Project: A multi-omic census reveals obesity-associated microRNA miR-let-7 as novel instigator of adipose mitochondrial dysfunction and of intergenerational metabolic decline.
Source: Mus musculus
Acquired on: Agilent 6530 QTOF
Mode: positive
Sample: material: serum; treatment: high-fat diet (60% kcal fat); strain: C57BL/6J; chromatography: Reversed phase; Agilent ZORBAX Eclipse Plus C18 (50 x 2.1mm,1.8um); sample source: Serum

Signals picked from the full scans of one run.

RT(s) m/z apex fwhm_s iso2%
52 64.017 1.3e5 2 -
52 164.921 3.5e4 1 -
52 300.896 2.0e4 2 -
52 232.909 1.9e4 2 -
53 776.806 8.9e3 2 -
53 566.890 1.4e4 1 -
53 634.876 1.1e4 2 -
53 770.851 9.4e3 1 -
53 912.782 7.1e3 2 -
53 980.769 4.6e3 2 -
53 446.888 4.6e3 2 -
53 226.952 1.3e5 2 2
53 90.977 8.6e4 2 -
53 158.964 5.2e4 2 -
53 362.926 2.9e4 2 -
53 430.914 2.7e4 2 -
53 294.940 1.9e4 2 -
53 498.902 1.7e4 2 -
53 242.926 1.6e4 2 -
53 378.902 4.6e3 1 -
54 352.899 9.8e3 1 -
54 420.885 9.0e3 1 -
54 488.872 7.7e3 1 -
54 216.924 4.1e4 1 27
54 284.910 5.7e3 2 -
54 410.857 4.6e3 1 -
54 206.894 9.0e3 3 -
54 208.892 5.9e3 3 -
55 219.083 6.5e3 2 -
56 280.092 1.4e4 2 -
56 197.101 6.7e3 3 -
56 296.067 5.1e3 2 -
57 128.069 2.2e4 1 -
57 225.035 4.9e3 2 -
57 191.042 4.8e3 2 -
57 104.108 2.6e5 3 -
57 106.087 5.4e4 2 -
57 80.948 2.2e4 15 -
57 175.119 2.1e4 2 -
57 82.945 6.8e3 14 -
57 96.922 5.2e3 14 -
57 203.053 3.7e5 4 2
57 147.077 4.3e4 2 -
57 219.027 3.1e4 4 -
57 169.059 1.9e4 3 -
57 130.050 1.1e4 2 -
57 196.865 5.8e3 10 -
57 256.821 5.0e3 9 -
57 198.862 4.9e3 11 -
57 494.843 4.3e3 8 -
58 383.117 7.4e4 3 3
58 261.013 8.9e3 3 -
58 318.970 8.0e3 8 66
58 120.066 7.8e3 3 -
58 145.049 4.4e3 4 -
58 176.105 6.8e3 2 -
58 221.186 6.7e3 3 -
58 198.086 6.5e3 3 -
58 320.131 5.2e3 3 -
59 162.113 1.4e5 5 -
59 193.155 5.3e3 2 -
59 279.192 5.1e3 2 -
59 241.103 4.9e3 3 -
59 61.041 1.5e5 3 -
59 140.068 7.3e4 4 -
59 121.066 3.7e4 1 -
59 257.147 1.6e4 3 -
59 184.094 1.5e4 3 -
59 223.093 7.8e3 3 -
59 114.066 6.6e3 3 -
60 203.148 2.6e4 3 -
60 156.043 1.5e4 5 -
60 164.093 1.2e4 4 -
60 170.033 9.1e3 2 -
60 136.048 8.9e3 3 -
60 281.171 8.7e3 3 -
60 132.077 1.7e5 3 1
60 118.086 6.2e4 9 -
60 154.058 2.3e4 3 -
60 271.138 9.6e3 2 -
60 261.010 5.2e3 3 -
60 83.022 4.6e3 5 -
61 249.156 4.3e4 3 -
61 263.147 4.5e3 2 -
61 116.071 1.0e5 3 -
61 138.053 4.4e3 3 -
61 146.118 3.5e4 2 -
61 70.066 4.9e3 3 -
62 232.062 4.8e4 3 6
62 341.149 1.7e4 2 8
62 248.036 1.3e4 3 -
62 257.074 5.4e3 3 -
62 210.080 7.3e3 3 -
62 325.146 4.7e3 2 -
62 187.057 4.5e3 3 -
63 366.222 6.3e3 3 -
63 249.148 3.2e4 2 -
63 366.225 6.7e3 3 -
63 265.139 5.0e3 3 -
63 315.159 9.7e3 4 -
63 144.066 6.3e3 3 -
64 64.082 4.5e3 5 -
64 190.143 6.3e3 3 -
65 231.047 7.2e3 3 -
65 164.922 6.4e3 14 -
66 64.017 1.0e5 12 -
66 348.070 1.1e4 4 -
66 370.052 8.9e3 3 -
66 392.033 4.8e3 4 -
67 229.119 4.6e3 3 -
67 90.977 5.3e3 5 -
67 266.075 1.3e4 3 -
67 64.081 4.7e3 6 -
68 112.051 8.8e3 2 -
68 122.058 4.9e3 8 -
68 244.093 1.2e4 2 -
68 203.137 6.4e3 3 -
68 142.941 6.0e3 18 -
68 487.177 4.5e3 2 -
68 136.060 4.9e3 2 -
70 132.987 1.3e4 2 -
70 178.993 9.6e3 3 -
70 160.134 3.5e5 2 -
71 219.097 4.4e3 4 -
72 162.050 8.6e3 3 -
72 118.087 1.0e6 3 1
72 72.082 2.6e5 3 -
72 149.092 9.6e3 4 -
73 171.074 1.2e4 4 -
73 130.086 3.1e4 3 -
73 140.068 6.3e3 8 -
73 148.096 1.0e4 3 -
74 267.059 5.5e3 4 -
74 134.081 2.9e4 4 2
74 190.993 5.5e3 5 -
75 156.063 8.7e4 4 1
75 133.061 1.6e4 4 -
75 155.043 2.5e4 4 -
75 162.112 1.3e4 8 -
75 115.051 6.1e3 4 -
76 302.121 6.5e3 4 -
76 262.129 5.4e3 4 -
76 280.139 2.1e4 4 3
76 250.080 4.9e3 3 -
76 112.050 1.8e4 2 -
76 455.187 1.4e4 2 -
76 228.098 7.1e3 3 -
77 139.050 5.9e3 3 -
77 211.070 6.9e3 5 -
78 150.055 8.7e3 2 -
78 168.066 2.0e4 2 -
78 192.159 1.4e4 2 -
78 162.015 4.7e3 3 -
79 118.049 6.5e3 3 -
79 76.040 5.4e3 3 -
80 204.124 9.3e5 2 1
80 123.080 1.4e4 1 -
80 403.011 7.0e3 2 -
80 226.105 6.9e3 2 -
80 213.000 6.8e3 2 -
80 407.236 6.6e3 2 -
80 248.977 5.5e3 3 -
80 145.050 4.8e3 4 -
80 169.036 1.2e5 2 -
80 381.029 8.1e3 2 -
80 191.018 6.4e3 2 -
80 85.029 4.6e3 3 -
81 308.037 1.3e4 2 -
81 253.046 1.3e4 2 -
81 157.011 7.6e3 2 -
81 330.016 1.5e4 2 -
81 308.034 1.4e4 3 -
81 275.028 4.8e3 2 -
81 123.058 2.2e4 1 -
81 303.031 4.5e3 2 -
82 182.043 8.0e3 3 -
82 556.138 5.3e3 2 -
82 135.005 1.7e4 3 -
82 278.575 5.9e3 2 -
82 133.032 6.7e4 2 -
83 150.059 5.9e5 2 5
83 137.046 5.5e4 2 -
83 104.054 3.8e4 2 -
83 56.050 1.1e4 2 -
83 104.106 8.1e3 7 -
83 102.055 7.4e3 2 -
83 194.023 7.4e3 2 -
83 286.098 7.0e3 2 -
83 159.028 3.6e4 2 -
83 295.066 1.2e4 2 -
83 175.002 1.0e4 1 -
83 205.029 9.9e3 3 -
83 113.021 9.3e3 3 -
83 91.040 4.4e3 3 -
84 184.059 2.9e4 2 -
84 116.071 1.2e4 2 -
84 144.066 5.7e3 3 -
84 451.007 5.7e3 4 -
85 215.017 3.2e5 2 2
85 229.155 9.5e4 2 2
85 236.998 2.3e4 4 -
85 230.991 1.6e4 3 -
85 409.020 1.6e4 3 -
85 129.018 1.5e4 3 -
85 132.077 9.7e3 4 -
85 438.979 8.4e3 3 15
85 643.033 5.9e3 3 -
85 162.110 5.5e3 5 -
85 312.112 2.4e4 2 -
85 210.061 2.0e4 2 -
85 429.024 1.4e4 3 -
85 224.149 1.2e4 2 -
85 175.023 1.2e4 2 -
85 314.088 9.9e3 3 -
85 438.982 8.6e3 2 14
85 193.034 7.5e3 3 -
85 147.029 7.4e3 3 -
85 407.040 6.0e3 2 -
85 274.093 4.3e3 3 -
85 287.980 7.6e3 4 -
86 114.065 4.4e3 12 -
86 307.025 4.3e3 4 -
87 148.096 4.6e3 1 -
87 170.079 4.3e3 2 -
87 129.052 1.0e4 2 -
88 135.003 8.9e3 4 -
88 218.139 5.5e3 2 -
89 248.150 3.2e4 2 2
89 307.085 1.0e5 3 -
89 613.160 8.0e4 2 15
89 635.141 2.0e4 3 23
90 262.129 1.0e4 2 -
90 202.119 7.0e3 6 -
91 130.050 2.1e5 2 -
91 153.041 4.6e4 3 2
91 259.093 1.9e4 2 4
91 152.033 1.1e4 2 -
91 84.045 6.3e3 3 -
94 106.086 1.0e4 24 -
95 154.048 8.5e3 3 -
96 140.068 8.4e3 8 -
96 113.035 3.4e4 3 -
96 245.077 1.7e4 3 -
96 267.059 7.0e3 2 -
98 248.150 3.8e4 3 2
98 344.134 5.1e3 5 -
100 339.155 8.1e4 3 3
101 261.144 8.2e3 2 -
101 147.044 5.3e3 3 -
102 182.082 7.7e5 3 1
102 165.055 8.9e4 2 1
102 136.076 7.4e4 2 -
102 123.044 1.9e4 2 -
102 204.063 1.1e4 2 -
102 119.050 8.3e3 3 -
102 280.091 5.6e3 2 -
103 248.150 2.0e4 3 3
105 89.507 4.5e3 6 -
106 189.074 5.8e3 3 -
106 158.003 5.0e3 16 -
107 100.076 7.1e3 17 -
109 132.102 1.4e6 3 1
109 86.097 2.6e5 3 -
109 101.024 2.4e4 3 -
109 162.998 1.1e4 4 -
109 275.008 5.3e3 3 -
110 261.019 5.3e3 4 -
110 255.003 4.4e3 4 -
110 213.980 1.1e4 4 -
110 279.029 6.0e3 4 25
112 339.156 5.8e4 3 -
113 294.155 2.1e4 4 3
113 276.145 4.6e3 4 -
114 268.105 1.6e5 3 2
114 136.062 1.4e4 3 -
114 87.045 2.8e4 3 -
114 149.018 1.4e4 4 -
114 105.054 6.8e3 3 -
114 241.026 6.0e3 3 -
114 247.048 4.7e3 2 -
115 233.061 1.3e4 3 -
115 337.108 1.1e4 3 -
115 127.037 6.7e3 4 -
115 200.001 5.6e3 4 -
118 154.084 4.6e3 4 -
118 132.102 2.0e6 4 1
118 86.097 3.4e5 4 -
119 176.066 5.2e3 5 -
122 294.155 2.3e4 6 -
122 276.144 5.8e3 11 -
125 275.090 1.9e4 3 -
125 319.053 1.2e4 3 -
125 297.071 2.4e4 3 -
125 252.145 4.6e3 3 -
127 284.100 7.8e3 3 -
127 175.048 2.0e4 3 -
127 153.066 7.0e3 3 -
129 137.046 3.7e4 3 -
129 291.070 2.3e4 4 3
129 269.089 1.7e4 3 -
129 559.150 7.3e3 3 9
129 307.045 6.5e3 4 16
131 106.086 5.9e3 10 -
134 153.066 6.2e3 3 -
136 218.139 1.2e5 3 2
136 222.080 5.0e3 3 -
139 229.154 6.5e3 3 -
140 348.177 6.6e4 3 3
150 294.017 9.3e3 3 -
151 268.175 6.5e3 4 -
152 187.058 2.3e4 3 -
152 165.076 1.0e4 3 -
153 182.102 8.4e3 3 -
153 168.123 2.0e4 4 -
153 189.053 6.0e3 5 -
154 173.079 1.3e5 4 1
154 151.096 6.1e4 3 -
154 89.060 5.6e3 3 -
155 262.165 7.4e3 4 -
162 84.081 5.8e3 4 -
162 42.035 4.6e3 6 -
163 43.055 4.8e3 5 -
163 118.086 7.8e3 29 -
163 353.197 6.0e3 4 -
163 160.076 9.1e4 4 1
163 177.103 8.5e4 4 1
164 415.118 6.9e3 6 -
165 114.066 4.9e3 39 -
167 182.985 9.2e3 107 -
175 922.010 4.7e4 175 3
176 122.094 6.3e3 5 -
181 106.086 4.8e3 44 -
181 153.041 4.5e3 4 -
181 285.083 6.7e3 4 -
187 141.959 1.5e4 102 -
187 189.102 5.4e3 4 -
189 102.014 4.3e3 83 -
192 143.037 7.9e3 119 -
196 125.986 4.3e3 116 -
197 247.129 1.3e4 4 -
198 144.065 4.4e3 4 -
202 209.092 7.3e3 4 -
204 279.101 1.3e4 3 8
205 233.099 5.8e3 4 -
209 166.087 1.5e6 3 1
209 120.081 3.1e5 3 -
209 121.081 4.1e4 2 -
209 103.054 2.1e4 3 -
209 131.049 1.2e4 3 -
209 107.049 9.2e3 3 -
209 149.060 8.8e3 3 -
209 77.039 8.3e3 3 -
214 406.712 1.4e5 2 -
214 812.414 3.7e4 2 11
214 146.081 2.9e4 3 -
214 76.040 1.2e4 3 -
214 834.396 6.9e3 2 18
214 433.670 5.4e3 2 -
215 319.116 7.2e4 2 3
215 341.097 4.7e4 2 -
215 363.080 2.4e4 2 -
215 357.069 6.6e3 2 6
215 397.707 5.9e3 2 -
215 127.050 1.5e4 2 -
215 328.139 6.4e3 7 -
216 121.051 1.2e5 159 -
217 296.170 7.9e3 2 -
217 318.152 4.4e3 2 -
217 198.074 6.3e3 3 -
217 308.033 6.7e4 2 1
217 330.015 1.6e4 2 -
217 158.003 8.1e3 115 -
220 231.085 1.1e4 2 -
220 290.160 7.7e3 2 -
220 387.709 8.1e3 2 -
220 312.202 6.2e3 2 -
220 178.122 5.4e3 10 -
221 140.068 5.0e3 11 -
221 311.125 1.9e4 2 -
222 201.074 5.7e3 2 -
225 302.122 1.7e4 2 -
225 384.114 4.6e3 2 -
226 217.105 4.0e5 2 1
226 195.123 2.5e5 2 2
226 212.150 2.5e4 2 -
226 233.079 1.3e4 3 -
227 220.118 5.6e4 2 -
227 242.100 9.3e3 2 -
227 231.084 1.3e5 2 -
227 209.102 6.8e4 2 2
227 226.129 1.6e4 2 -
227 713.217 4.6e3 1 -
228 483.142 9.0e3 2 -
228 247.058 5.7e3 2 -
228 363.142 7.5e4 2 -
228 253.067 1.4e4 3 -
228 401.094 4.5e3 2 -
228 385.124 3.1e4 2 -
228 253.066 1.6e4 3 -
228 407.107 7.1e3 2 -
